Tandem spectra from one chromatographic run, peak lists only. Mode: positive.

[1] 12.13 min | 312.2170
56.9820	165
69.0400	169
112.0280	437
169.0300	429
221.1271	201
222.0530	455
225.9800	246
227.0430	999
239.1160	204
240.0160	500

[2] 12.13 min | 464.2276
91.0450	135
119.0800	113
133.0461	463
141.0670	141
149.0081	164
342.9531	233
359.9600	149
360.9481	999
430.9480	164
431.2640	209

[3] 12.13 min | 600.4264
119.0660	362
132.9400	137
134.9611	158
184.0720	70
185.2360	76
186.1561	999
202.0100	71
216.2501	91
298.0351	75
299.0750	67

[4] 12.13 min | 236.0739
56.9800	270
57.9911	78
77.0170	75
95.1050	531
104.9211	82
141.0470	625
179.1740	134
180.0661	209
219.0270	999
221.1351	64

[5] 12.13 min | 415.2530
91.9550	40
118.8750	999
129.1380	47
133.1320	310
135.1440	552

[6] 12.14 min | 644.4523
119.1310	120
230.2701	999

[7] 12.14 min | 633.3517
123.0510	174
135.9731	215
202.0921	292
216.2240	999
356.1440	113
383.2130	118
419.2271	792
425.6851	106
485.2580	100
597.2980	102

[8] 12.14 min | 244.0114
54.9660	838
68.9790	72
72.9790	189
83.0370	999
84.9370	89
102.1141	73
111.9881	70
159.9210	294
216.0390	145
226.0690	74

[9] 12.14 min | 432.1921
69.9990	32
119.1030	999
147.1120	165
281.1090	179
415.2320	96

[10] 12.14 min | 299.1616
57.0091	241
69.0320	192
81.0600	134
82.9840	147
133.0461	692
134.0531	350
135.1280	665
165.0230	224
281.0880	999
283.0180	185

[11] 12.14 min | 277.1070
56.9530	642
58.0140	384
59.9630	999
95.0330	283
133.0370	533
166.1240	296
172.0951	382
222.0320	583
236.2101	880
260.0850	287

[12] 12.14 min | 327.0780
57.0040	99
81.0561	96
91.0920	95
98.9751	294
123.0161	130
196.1211	160
221.1300	727
225.0331	293
228.0560	108
239.0100	999

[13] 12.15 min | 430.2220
119.0650	945
119.9660	98
123.1500	254
133.0440	687
134.0621	529
135.0660	98
158.9620	91
216.1790	999
359.0430	140
359.9540	245

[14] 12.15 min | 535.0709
149.0270	167
167.0320	136
221.0570	61
239.0820	80
280.9700	120
298.9951	999
344.9050	101
358.9311	91
415.0390	345
503.1900	102

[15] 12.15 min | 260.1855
54.9150	308
57.0190	102
100.9651	96
111.1231	90
111.9930	711
113.0330	999
141.0550	94
159.9420	107
168.9501	94
225.0010	88

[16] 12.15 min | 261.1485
81.0340	910
83.0461	803
108.9520	680
113.1280	763
122.9330	956
133.1090	885
149.0861	812
218.9380	999
233.0950	746
243.1140	975

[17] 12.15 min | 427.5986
57.0690	112
71.0211	140
81.0840	35
97.0741	33
121.0991	115
139.0520	297
185.1510	238
203.0891	999

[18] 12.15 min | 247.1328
57.0600	563
81.0511	409
109.1080	660
115.1260	537
121.0551	536
123.1520	581
133.0480	999
187.1091	477
219.0611	617
229.1510	562

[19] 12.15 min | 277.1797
57.0131	156
68.9370	91
81.0191	44
83.0610	51
87.0141	39
110.9790	32
129.0890	59
132.9801	117
149.0251	999

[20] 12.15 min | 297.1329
56.9540	33
69.0010	50
81.0540	38
82.9680	44
132.9801	686
134.0450	999
228.0230	36
280.2100	39
283.9690	31

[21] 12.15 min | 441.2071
99.0650	112
119.1531	999
352.0790	35

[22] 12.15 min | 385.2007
73.0160	101
119.0321	999
120.0850	610
167.1050	97
221.1310	107
222.0271	167
225.0800	300
226.0941	386
239.0830	126
239.9980	208

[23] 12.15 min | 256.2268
56.9361	537
66.9780	358
69.0410	999
81.0460	494
83.0490	577
95.0831	878
97.1191	538
109.0920	410
121.0730	542
123.0270	327

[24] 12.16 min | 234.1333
44.9530	181
54.9321	103
56.9640	121
83.0051	144
89.1160	107
100.9791	131
111.0101	414
155.0370	845
173.0051	999
217.0970	916

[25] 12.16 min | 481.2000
133.0540	32
164.9220	35
223.1370	33
329.0231	59
347.1420	147
407.4500	43
421.2620	31
435.1381	42
445.3210	32
463.1870	999

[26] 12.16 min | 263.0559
57.0101	461
68.9950	647
82.9891	493
95.0381	620
113.0260	716
119.1170	348
133.0990	999
135.0410	360
221.0791	599
245.0891	354

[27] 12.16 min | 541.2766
123.0960	103
125.0991	51
127.0530	999
167.0351	55
184.1090	245
184.9690	48
216.0261	51
299.8440	61
495.1800	66
523.2790	131

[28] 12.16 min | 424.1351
98.9910	917
121.0831	999
136.9560	373
164.9211	362
193.2461	563
203.1430	428
311.2281	486
351.1870	346
379.2910	363
407.1571	458

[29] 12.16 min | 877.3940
437.2450	999
438.1390	96
463.2400	574
655.8550	164
711.2580	79
725.2950	110
737.6040	107
806.3720	57
859.3080	241
859.7560	94

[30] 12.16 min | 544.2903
89.0410	108
102.0920	97
119.1151	516
129.0531	83
130.1331	999
133.1240	93
177.0241	64
184.1000	95
438.3040	110
486.0951	74

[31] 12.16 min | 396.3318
57.0201	558
84.9631	850
89.0551	999
101.0280	914
123.0410	772
133.0750	955
137.9120	507
176.9491	554
239.1310	597
378.3071	692

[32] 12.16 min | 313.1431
54.9201	479
80.9890	513
91.0040	592
92.1230	528
121.0550	480
139.1450	862
149.0390	999
187.1750	658
203.0880	497
226.0860	724

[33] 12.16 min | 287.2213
54.9360	116
56.9540	135
69.0291	212
99.0050	480
109.0560	120
135.0980	120
174.9350	114
200.9850	507
202.0571	999
269.1320	266

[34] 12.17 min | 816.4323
135.0490	898
378.0650	343
385.0510	341
395.0410	340
437.1870	999
437.9140	455
441.2610	518
454.0720	496
471.6920	348
586.4211	348

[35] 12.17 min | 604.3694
188.9981	592
227.0950	597
264.2411	431
284.7891	628
325.7470	418
415.3560	446
485.0700	664
549.2780	534
552.3221	634
587.2700	999

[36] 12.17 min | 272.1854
56.9791	107
57.9140	137
86.1130	97
97.0090	76
99.9991	133
104.0510	75
123.0031	66
149.1630	72
195.1880	115
254.2791	999

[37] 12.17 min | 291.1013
58.9521	204
81.0630	152
101.0831	999
121.0630	123
122.9721	772
148.9480	234
202.0461	137
219.0101	123
236.9760	170
275.1500	134

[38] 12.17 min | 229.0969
54.9641	77
69.0990	155
88.1040	77
95.0810	78
100.0770	999
108.0900	161
109.0900	53
114.0350	127
115.0450	99
151.0031	65

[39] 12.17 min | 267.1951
54.9411	289
56.9971	80
69.0360	74
81.0851	56
83.0131	47
95.0430	35
99.0871	999
109.0721	64
121.0890	49
123.1320	57

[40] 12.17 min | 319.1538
99.0420	440
105.1051	169
113.1360	106
121.0500	456
123.1051	180
148.9850	189
164.9741	115
225.1640	170
277.0441	110
301.1591	999

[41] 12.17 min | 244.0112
69.0230	515
82.9991	96
96.9970	127
98.9850	100
111.0581	242
115.0670	999
147.0640	81
162.0360	215
189.9470	85
218.1091	126

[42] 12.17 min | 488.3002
119.1230	999
135.0491	227
281.0850	39
415.1730	64

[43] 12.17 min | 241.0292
54.9350	629
56.9781	999
68.9710	486
81.0660	428
83.1080	625
95.1061	514
97.0490	458
109.0350	637
121.0891	816
223.0800	834

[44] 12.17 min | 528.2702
87.9811	76
114.1180	999
115.1550	338
119.0790	214
123.0781	50
132.9800	38
183.9440	61
196.9691	43
511.3071	49

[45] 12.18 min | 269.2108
54.9831	334
56.9011	73
71.0680	37
81.0380	68
83.0780	65
95.0350	40
99.0721	999
109.1430	83
123.0640	72
251.1940	33

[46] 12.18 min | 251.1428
56.9981	216
58.9330	999
95.0530	147
98.9510	307
120.0250	98
135.0710	83
148.9940	322
153.0280	98
209.0670	132
233.1850	131

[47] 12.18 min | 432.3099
119.1360	531
135.1170	999
147.0621	127
281.0940	136
415.2530	65

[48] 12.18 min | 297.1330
56.9610	229
69.0040	126
80.9990	134
83.0290	186
123.0411	133
133.0311	524
134.1131	197
135.0430	288
281.0790	999
283.0641	178

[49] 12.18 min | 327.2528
56.9950	85
95.1171	99
98.9481	999
153.0220	104
171.0910	64
174.9250	208
215.0271	63
233.0661	257
251.0111	88
309.1820	104

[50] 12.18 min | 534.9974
61.8951	999
119.0220	139
122.9891	141
149.0280	156
184.1210	124
221.1040	128
226.9831	143
239.0190	175
240.0811	134
517.9761	178

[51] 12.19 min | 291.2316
56.9520	194
71.0231	96
81.0620	114
109.1380	165
121.0891	999
123.0820	147
197.0701	375
243.2121	229
245.3111	93
273.1860	198

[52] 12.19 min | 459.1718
90.9841	31
119.1100	999
120.0370	468
135.0760	209
136.0260	97
147.0840	31
281.1690	32
282.0950	44
301.0040	38
416.2061	80

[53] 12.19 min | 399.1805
54.9661	228
56.9170	243
101.1170	232
111.0420	326
119.0321	999
119.9731	452
123.1551	340
129.0680	235
199.0090	380
213.1210	530

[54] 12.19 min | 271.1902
56.9780	995
69.0441	716
81.0340	797
109.0900	999
123.0790	611
142.0630	631
145.0360	586
197.1130	738
229.1020	726
253.2121	575

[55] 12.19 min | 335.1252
88.9570	83
121.0970	138
123.1241	160
124.1490	393
136.0530	999
242.0851	130
294.2371	96
295.2110	97
301.1691	159
318.2840	92

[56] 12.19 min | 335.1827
57.0311	272
71.0500	308
84.9990	447
121.0180	845
133.1580	285
143.0931	221
149.0470	612
241.1150	419
294.0690	999
317.2300	468

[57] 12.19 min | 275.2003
56.9151	146
95.0580	114
105.0100	999
123.0970	170
147.1820	123
149.1150	153
197.0040	566
199.0850	140
219.0611	131
257.2060	349

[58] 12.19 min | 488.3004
74.0620	999
75.0660	194
119.1001	821
120.0910	278
135.0560	207
136.0270	53
281.0860	38
415.2500	30
416.1740	54

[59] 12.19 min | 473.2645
58.9751	999
88.0240	75
119.0250	177
133.1041	49
455.2520	30

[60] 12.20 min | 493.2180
69.0530	146
118.1210	138
119.0580	999
129.1240	158
132.9841	156
134.0400	177
135.0141	252
147.0321	220
433.0540	104
475.1641	126

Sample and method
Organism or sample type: Homo sapiens
Acquired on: Orbitrap Eclipse
Run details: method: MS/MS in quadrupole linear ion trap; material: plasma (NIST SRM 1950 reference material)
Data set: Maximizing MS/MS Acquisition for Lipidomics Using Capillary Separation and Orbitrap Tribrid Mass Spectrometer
